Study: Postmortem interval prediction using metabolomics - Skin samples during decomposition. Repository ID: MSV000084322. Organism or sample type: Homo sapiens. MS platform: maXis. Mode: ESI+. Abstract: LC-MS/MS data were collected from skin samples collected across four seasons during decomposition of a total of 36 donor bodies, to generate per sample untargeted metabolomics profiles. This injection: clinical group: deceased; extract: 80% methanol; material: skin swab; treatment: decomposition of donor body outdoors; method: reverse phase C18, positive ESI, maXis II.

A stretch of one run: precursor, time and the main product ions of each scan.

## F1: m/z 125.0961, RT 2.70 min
Very strong at m/z 125.095.
Medium at m/z 107.087 / 97.101 / 97.072 / 79.051.
Weak at m/z 107.066.

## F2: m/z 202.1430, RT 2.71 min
Very strong at m/z 184.135.
Strong at m/z 100.071.
Medium at m/z 185.137 / 105.036 / 143.101 / 95.063 / 101.027 / 141.079 / 137.077 / 95.084 / 131.094 / 140.113 / 107.086 / 158.114 / 157.134 / 195.032 / 100.979 / 101.075 / 165.080 / 199.063 / 97.061 / 185.976 / 105.072 / 118.091 / 195.154.
Weak at m/z 158.854 / 125.090 / 184.228 / 126.065 / 185.069.

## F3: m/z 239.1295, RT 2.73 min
Very strong at m/z 163.075.
Strong at m/z 105.035 / 206.015 / 220.145 / 105.059 / 155.082.
Medium at m/z 147.019 / 105.014 / 125.096 / 165.042 / 220.216 / 180.114 / 194.153 / 154.092 / 208.143 / 133.027.
Weak at m/z 165.170 / 192.165.

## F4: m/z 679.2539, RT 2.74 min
Very strong at m/z 365.135.
Strong at m/z 337.100 / 366.134.
Medium at m/z 338.102.
Weak at m/z 367.148 / 337.038.

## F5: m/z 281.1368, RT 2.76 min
Very strong at m/z 281.137.
Medium at m/z 245.125 / 155.105 / 235.150 / 168.040 / 163.076 / 178.988 / 206.044 / 265.146 / 230.082 / 181.081 / 255.154 / 163.146 / 235.061 / 182.047 / 261.111.
Weak at m/z 226.160 / 279.141 / 130.047 / 165.087 / 165.151 / 264.141 / 135.120 / 244.148 / 222.083 / 247.237 / 100.051 / 224.157 / 265.220 / 134.062 / 177.162 / 209.132 / 259.139 / 190.083 / 244.200 / 279.111.

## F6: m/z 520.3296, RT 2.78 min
Very strong at m/z 503.311 / 337.110 / 520.322.
Strong at m/z 504.314 / 120.089 / 503.252 / 504.242 / 195.148 / 365.129 / 281.144 / 225.113 / 518.206 / 122.058 / 133.081 / 306.129 / 336.116 / 240.138 / 312.184 / 518.261 / 180.030 / 500.210 / 88.040 / 325.056 / 502.249 / 239.122 / 305.061 / 103.026 / 265.141 / 292.087 / 292.164 / 460.259 / 325.147 / 411.936 / 438.091.
Medium at m/z 129.064 / 267.166.

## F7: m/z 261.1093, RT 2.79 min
Very strong at m/z 261.110.
Medium at m/z 259.202 / 165.087 / 243.126.
Weak at m/z 234.136 / 197.112 / 133.106 / 259.169 / 200.154 / 224.126 / 182.119 / 196.160 / 225.124 / 251.113 / 224.059 / 139.101 / 168.066 / 244.132 / 161.057 / 222.096 / 225.150 / 242.141 / 243.092 / 160.084 / 214.197 / 206.044 / 181.123 / 198.052 / 245.146 / 234.102 / 117.110 / 185.099 / 132.107 / 202.144 / 189.131 / 216.118.

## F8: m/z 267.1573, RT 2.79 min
Very strong at m/z 267.153.
Medium at m/z 249.104 / 139.113 / 249.157 / 187.077 / 114.071 / 152.109 / 167.109 / 210.067 / 265.132 / 133.086 / 220.137 / 251.116 / 208.100 / 172.080 / 234.126 / 123.069 / 173.096 / 233.076 / 99.044 / 183.067 / 192.029 / 202.130 / 209.094 / 248.096 / 193.062 / 251.143 / 88.043 / 172.045 / 199.077 / 248.123.
Weak at m/z 160.987 / 201.159 / 250.109 / 248.159 / 229.065.

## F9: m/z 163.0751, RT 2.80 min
Very strong at m/z 105.034.

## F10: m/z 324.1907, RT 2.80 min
Very strong at m/z 324.187.
Strong at m/z 322.196 / 114.064.
Medium at m/z 305.146 / 265.249 / 128.078 / 307.137 / 322.134 / 212.084 / 319.169 / 307.198 / 283.222 / 307.227 / 99.040 / 209.094 / 210.918 / 147.028 / 141.084 / 305.110 / 193.099 / 258.142 / 207.107 / 283.256 / 207.079 / 285.292 / 299.097 / 164.083 / 306.226 / 105.063 / 201.021 / 204.141 / 308.176 / 157.122 / 120.053 / 206.112 / 158.088.

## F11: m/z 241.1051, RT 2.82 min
Very strong at m/z 241.106.
Medium at m/z 225.124 / 167.116 / 222.157 / 183.102.
Weak at m/z 196.096 / 225.105 / 100.044 / 114.095 / 94.076 / 130.073 / 142.097 / 178.130 / 162.108 / 172.096 / 182.143 / 192.768 / 99.047 / 159.077 / 195.141 / 223.140 / 223.187 / 179.086 / 224.155 / 179.009 / 159.117 / 225.162 / 196.195 / 214.132 / 202.204 / 221.762 / 205.117 / 226.094 / 183.143 / 160.061 / 224.110.

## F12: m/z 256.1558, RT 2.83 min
Very strong at m/z 237.130 / 238.144 / 163.073 / 239.142 / 221.131 / 193.027 / 123.111 / 240.200 / 167.068 / 193.052 / 111.084 / 220.138 / 221.161 / 121.066 / 98.065.
Strong at m/z 192.066 / 194.038 / 99.029 / 206.110 / 237.164 / 95.048 / 196.960 / 203.097 / 177.080 / 237.194 / 170.993 / 109.103 / 116.110 / 209.129 / 111.117 / 180.138 / 211.102 / 211.138 / 230.141 / 114.061 / 164.140.

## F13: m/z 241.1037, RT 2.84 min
Very strong at m/z 241.102.
Medium at m/z 100.077 / 214.137 / 111.123 / 198.149 / 224.161 / 163.072 / 189.108 / 163.106 / 196.113 / 222.097.
Weak at m/z 110.051 / 154.041 / 207.129 / 214.121 / 223.125 / 215.013 / 239.098 / 189.088 / 195.089 / 224.094 / 143.105 / 178.109 / 222.155 / 125.093 / 181.129 / 196.087 / 187.143 / 194.106 / 207.095 / 221.074 / 211.068 / 195.121 / 223.097 / 96.061 / 105.070.

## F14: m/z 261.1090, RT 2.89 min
Very strong at m/z 227.162 / 245.132.
Strong at m/z 227.131 / 242.128 / 189.116 / 214.148.
Medium at m/z 86.098 / 189.087 / 124.072 / 209.150 / 200.068 / 228.150 / 133.106 / 244.129 / 183.100 / 167.158 / 191.036 / 196.141 / 163.113 / 225.145 / 108.073 / 233.072 / 185.125 / 145.050 / 183.135 / 207.113 / 130.054 / 217.187 / 242.078 / 229.040 / 127.106 / 165.020 / 111.039 / 111.081 / 224.108 / 235.069.

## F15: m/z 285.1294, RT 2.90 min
Very strong at m/z 285.128 / 283.210 / 252.171.
Strong at m/z 239.169 / 283.130 / 283.105 / 283.263.
Medium at m/z 250.135 / 85.090 / 267.109 / 268.113 / 161.100 / 209.117 / 243.180 / 125.132 / 187.117 / 227.079 / 183.091 / 114.057 / 128.066 / 177.050 / 169.081 / 266.153 / 109.067 / 112.083 / 163.152 / 265.195 / 273.073 / 261.159 / 164.111 / 235.126 / 209.169 / 227.195 / 247.263 / 167.024 / 170.120.

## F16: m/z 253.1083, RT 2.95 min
Very strong at m/z 253.109 / 114.067.
Medium at m/z 97.064 / 168.074 / 213.148 / 165.136 / 114.093 / 237.219 / 175.119 / 153.123 / 251.130 / 104.098 / 125.123 / 177.125 / 235.170 / 147.042 / 220.211 / 226.047 / 139.109 / 231.021 / 237.189 / 121.056 / 109.066 / 181.104 / 236.120 / 237.108 / 167.109 / 169.037 / 189.064 / 200.080.
Weak at m/z 163.012.

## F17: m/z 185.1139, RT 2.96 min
Very strong at m/z 185.111.
Weak at m/z 98.066 / 105.039 / 149.073 / 166.112 / 168.177 / 111.117 / 163.110 / 81.055 / 125.094 / 169.075 / 97.102 / 141.096 / 94.086 / 139.112 / 151.073 / 100.064 / 144.109 / 121.094 / 177.960.

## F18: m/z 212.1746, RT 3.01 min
Very strong at m/z 212.175.
Strong at m/z 149.058 / 105.032.
Medium at m/z 150.061 / 149.027 / 157.087 / 139.097 / 151.112 / 185.155 / 194.117 / 95.084 / 175.149 / 170.106 / 195.158 / 169.088 / 99.071 / 125.982 / 154.128 / 187.023.
Weak at m/z 168.179 / 168.110 / 112.090 / 193.113 / 156.074 / 191.055 / 159.106 / 86.945 / 148.086 / 150.161 / 152.037.

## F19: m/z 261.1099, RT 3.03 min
Very strong at m/z 242.138 / 245.112 / 259.201 / 166.904 / 245.148 / 131.054 / 161.097 / 218.141 / 225.084 / 232.107 / 160.084 / 224.131.
Strong at m/z 201.091 / 209.077 / 244.107 / 225.102 / 188.073 / 91.053 / 198.115 / 229.079 / 147.082 / 207.092 / 117.066 / 244.172 / 179.107 / 118.078 / 139.084 / 208.126 / 215.164 / 164.062 / 225.138 / 95.045 / 196.176 / 226.109 / 227.104 / 181.107.

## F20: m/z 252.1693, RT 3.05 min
Very strong at m/z 252.169.
Strong at m/z 114.063.
Medium at m/z 139.113 / 245.077 / 191.060 / 236.143 / 121.105 / 206.176 / 207.102 / 123.084 / 105.066 / 234.157 / 139.095 / 223.148 / 234.124.
Weak at m/z 111.006 / 121.070 / 129.069 / 135.058 / 179.163 / 220.154 / 113.097 / 226.157 / 235.163 / 180.146 / 203.052 / 238.930 / 168.051 / 177.091 / 225.067 / 247.970 / 207.136 / 115.071 / 247.092 / 169.125 / 149.117.

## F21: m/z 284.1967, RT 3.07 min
Very strong at m/z 261.039 / 266.155 / 265.254 / 130.070 / 266.125 / 265.150.
Strong at m/z 99.042 / 247.242 / 177.125 / 266.088 / 143.070 / 98.077 / 116.067 / 125.070 / 163.151 / 166.113 / 240.144 / 200.127 / 146.092 / 265.177 / 267.107 / 269.135 / 170.071 / 266.243 / 221.157 / 222.224 / 197.146 / 206.176 / 192.100 / 240.162 / 265.097 / 157.121 / 185.159 / 173.103 / 114.063 / 223.092.

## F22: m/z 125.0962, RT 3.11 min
Very strong at m/z 125.094.
Strong at m/z 97.101.
Medium at m/z 107.082 / 84.089 / 120.985 / 84.959.

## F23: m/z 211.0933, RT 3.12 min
Very strong at m/z 211.092.
Strong at m/z 149.058.
Medium at m/z 105.035 / 150.060 / 193.155.
Weak at m/z 195.114 / 98.981 / 148.996 / 194.110 / 192.119 / 153.092 / 86.099 / 107.052 / 179.150 / 165.017 / 165.092 / 116.994 / 95.083 / 183.103 / 193.072 / 119.083 / 167.070 / 148.968 / 161.992.

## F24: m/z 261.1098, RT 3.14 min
Very strong at m/z 261.109.
Medium at m/z 162.104.
Weak at m/z 242.183 / 196.103 / 156.142 / 244.065 / 150.101 / 189.106 / 227.160 / 168.122 / 245.149 / 242.139 / 183.140 / 148.057 / 255.009 / 184.136 / 259.199 / 230.088 / 224.131 / 242.156 / 244.131 / 198.155 / 185.114 / 237.067 / 197.002 / 226.157 / 220.097 / 173.064 / 172.128 / 127.122 / 207.140 / 101.123 / 164.096 / 225.132 / 228.038 / 241.026.

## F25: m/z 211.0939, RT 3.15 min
Very strong at m/z 211.094 / 149.055.
Strong at m/z 105.034 / 156.140.
Medium at m/z 192.114 / 156.090 / 121.069 / 175.106 / 138.125 / 154.136 / 155.136 / 103.042 / 114.088 / 111.058 / 150.030 / 169.125 / 175.083 / 150.045 / 165.127 / 195.049 / 120.832 / 117.000.
Weak at m/z 137.088 / 99.036 / 181.082 / 193.122.

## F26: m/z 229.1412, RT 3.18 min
Very strong at m/z 229.143.
Medium at m/z 104.112 / 149.054 / 177.087 / 109.099 / 127.113 / 211.043 / 182.165 / 201.194 / 149.067 / 197.037 / 183.113 / 105.027 / 163.109 / 112.079 / 210.156 / 211.096 / 94.072 / 212.117 / 224.030 / 221.079 / 105.014 / 193.126 / 141.023 / 152.114 / 139.114 / 114.090 / 184.123 / 131.119 / 211.073.

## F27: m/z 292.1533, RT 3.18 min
Very strong at m/z 292.151.
Strong at m/z 274.176 / 231.140.
Medium at m/z 121.047 / 121.068 / 276.167 / 216.140 / 221.174 / 199.054 / 105.023 / 227.058 / 95.088 / 181.095 / 109.034 / 229.159 / 217.083 / 239.155 / 198.144 / 206.063 / 247.144 / 170.209 / 174.051 / 202.100 / 143.111 / 162.070 / 175.080 / 258.191 / 223.205 / 229.117 / 154.084 / 272.089 / 106.061 / 273.148 / 121.098 / 185.837 / 189.030.

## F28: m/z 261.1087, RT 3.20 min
Very strong at m/z 261.106.
Medium at m/z 245.141 / 141.087 / 259.235 / 143.109 / 253.150 / 235.086 / 214.118 / 246.127 / 209.121 / 244.169 / 223.130 / 241.147 / 214.174.
Weak at m/z 189.129 / 161.105 / 255.071 / 98.977 / 109.085 / 196.133 / 243.119 / 243.162 / 186.109 / 227.132 / 239.122 / 183.133 / 158.055 / 100.063 / 213.159 / 242.122 / 245.094 / 204.037 / 259.187 / 107.053 / 215.104 / 197.136.

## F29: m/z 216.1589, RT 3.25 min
Very strong at m/z 100.076 / 157.126 / 198.150 / 95.082.
Strong at m/z 207.172 / 100.056 / 131.053 / 187.226 / 155.132 / 154.112.
Medium at m/z 156.049 / 130.062 / 181.035.

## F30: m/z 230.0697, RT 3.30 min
Very strong at m/z 105.033 / 149.061 / 215.024 / 212.104.
Strong at m/z 150.059 / 150.030 / 207.048 / 160.993 / 212.034 / 214.999 / 93.068 / 197.001 / 212.157 / 179.007 / 213.077 / 214.127 / 145.014 / 169.099 / 214.946 / 95.071 / 123.065 / 198.015 / 153.111 / 100.987 / 165.129 / 199.060 / 228.175 / 211.129 / 163.030 / 184.173 / 177.036 / 211.042 / 211.169 / 225.052 / 181.033.
Medium at m/z 125.095.

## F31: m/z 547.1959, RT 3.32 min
Very strong at m/z 337.102.
Medium at m/z 338.106 / 233.077.
Weak at m/z 339.111.

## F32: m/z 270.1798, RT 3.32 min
Very strong at m/z 270.180 / 252.162.
Medium at m/z 114.064 / 268.161 / 126.057 / 253.163 / 224.164 / 236.170 / 253.125 / 98.064 / 143.073 / 149.058 / 110.057 / 211.094.
Weak at m/z 226.129 / 233.151 / 137.092 / 195.138 / 209.103 / 141.992 / 121.072 / 150.129 / 254.118 / 233.130 / 247.222 / 225.174 / 101.050 / 102.933 / 208.126 / 239.072 / 167.107 / 234.167 / 246.045 / 252.104 / 234.133 / 115.063.

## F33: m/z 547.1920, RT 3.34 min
Very strong at m/z 337.103.
Strong at m/z 338.106.
Medium at m/z 233.079.

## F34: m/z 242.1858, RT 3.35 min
Very strong at m/z 242.182.
Medium at m/z 225.129 / 225.144 / 214.188 / 105.034 / 226.146 / 224.129 / 143.108 / 129.052 / 86.057 / 93.061 / 159.133 / 154.086 / 224.165 / 226.171 / 172.118 / 183.104 / 137.084 / 109.060 / 177.128.
Weak at m/z 114.069 / 219.021 / 154.128 / 200.132 / 182.164 / 119.092 / 182.109 / 155.109 / 201.122 / 156.096 / 158.155 / 169.124 / 227.137 / 95.051 / 109.099 / 181.131.

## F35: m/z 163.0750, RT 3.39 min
Very strong at m/z 163.073.
Medium at m/z 105.025 / 107.085 / 105.065 / 145.105 / 138.089.

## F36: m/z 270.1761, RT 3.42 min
Very strong at m/z 270.179.
Strong at m/z 149.061.
Medium at m/z 171.085 / 209.063 / 242.171 / 149.042 / 252.145 / 252.213 / 145.065 / 251.113 / 135.082 / 151.060 / 247.210 / 241.077 / 114.065 / 243.140 / 181.124 / 99.079 / 117.995 / 235.073 / 177.130 / 253.174 / 255.128 / 234.184 / 251.073 / 187.092 / 105.021 / 189.091 / 224.202 / 173.103 / 223.173 / 225.206 / 256.111 / 207.080 / 253.127 / 139.042.

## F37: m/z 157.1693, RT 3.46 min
Very strong at m/z 157.166.
Medium at m/z 110.102 / 99.082.
Weak at m/z 139.077 / 140.135 / 148.979 / 114.961.

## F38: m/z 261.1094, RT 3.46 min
Very strong at m/z 261.106.
Medium at m/z 233.165.
Weak at m/z 257.081 / 242.177 / 196.166 / 189.113 / 245.007 / 109.104 / 170.081 / 200.200 / 214.163 / 227.108 / 227.091 / 139.091 / 244.152 / 200.103 / 114.093 / 181.129 / 242.139 / 96.035 / 205.098 / 183.106 / 243.164 / 161.127 / 169.118 / 188.125 / 259.212 / 197.155 / 220.056 / 224.116 / 225.039 / 216.133 / 225.139 / 259.102 / 211.049 / 178.071.

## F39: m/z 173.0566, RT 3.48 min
Very strong at m/z 173.056.
Medium at m/z 113.092 / 137.134 / 150.018 / 95.092 / 91.046 / 105.034 / 137.095.

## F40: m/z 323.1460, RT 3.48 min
Very strong at m/z 323.149.
Strong at m/z 306.202 / 321.137.
Medium at m/z 305.215 / 321.167 / 288.194 / 237.140 / 321.218 / 164.108 / 260.158 / 252.179 / 137.045 / 235.070 / 317.086 / 263.111 / 120.078 / 209.072 / 197.013 / 270.181 / 173.138 / 256.124 / 304.199 / 163.056 / 247.242 / 158.099 / 165.125 / 307.220 / 289.188 / 307.184 / 95.048 / 307.159 / 190.131 / 265.108 / 189.147 / 305.157 / 100.074.
